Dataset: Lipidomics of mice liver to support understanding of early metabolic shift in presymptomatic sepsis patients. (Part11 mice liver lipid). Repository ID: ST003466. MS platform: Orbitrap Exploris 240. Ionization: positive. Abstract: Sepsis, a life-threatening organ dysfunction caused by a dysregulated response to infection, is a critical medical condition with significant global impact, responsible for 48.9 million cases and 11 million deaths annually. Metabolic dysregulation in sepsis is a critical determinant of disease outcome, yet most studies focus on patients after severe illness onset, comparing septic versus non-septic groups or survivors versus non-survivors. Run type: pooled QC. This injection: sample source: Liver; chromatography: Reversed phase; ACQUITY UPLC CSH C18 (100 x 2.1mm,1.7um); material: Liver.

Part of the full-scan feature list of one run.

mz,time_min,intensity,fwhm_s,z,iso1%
1135.198,10.93,3.4e5,11,-,-
752.559,10.94,1.0e6,11,-,-
1160.232,10.94,3.6e5,13,-,-
1086.249,10.95,7.2e5,25,1,92
771.572,10.95,4.7e5,15,1,39
839.633,10.95,3.6e5,24,1,29
777.563,10.96,7.0e5,11,-,-
878.242,10.97,6.1e5,7,1,74
753.563,10.97,4.7e5,12,1,27
776.559,10.99,1.3e6,13,-,-
1178.188,11.05,3.0e5,11,1,106
746.606,11.07,2.0e6,18,1,48
774.253,11.07,1.6e6,11,1,69
997.237,11.07,4.2e5,11,-,-
670.188,11.08,3.6e6,10,1,63
969.206,11.09,2.3e6,10,1,87
968.206,11.10,2.3e6,11,-,-
1104.264,11.10,7.9e5,26,-,-
996.237,11.10,4.7e5,11,-,-
1100.266,11.13,2.2e6,25,1,96
1065.133,11.13,3.4e5,23,1,88
1024.268,11.13,3.1e5,11,-,-
1105.264,11.14,4.2e5,26,-,-
1072.235,11.15,2.4e6,26,1,101
1103.265,11.15,1.4e6,24,-,-
1088.250,11.15,5.8e5,26,1,69
800.617,11.17,1.3e6,19,-,-
806.569,11.17,5.8e5,12,1,56
824.616,11.20,2.5e6,13,1,54
801.620,11.20,6.5e5,17,1,32
1150.306,11.21,6.5e5,12,1,65
1148.307,11.21,5.9e5,12,-,-
1149.307,11.26,5.8e5,11,-,-
540.452,11.26,3.1e5,16,-,-
850.251,11.29,6.8e5,58,-,-
1222.325,11.30,4.6e5,14,1,120
856.150,11.35,1.8e6,11,-,-
877.268,11.35,6.6e5,11,-,-
860.237,11.37,5.4e5,10,-,-
861.237,11.37,4.9e5,10,-,-
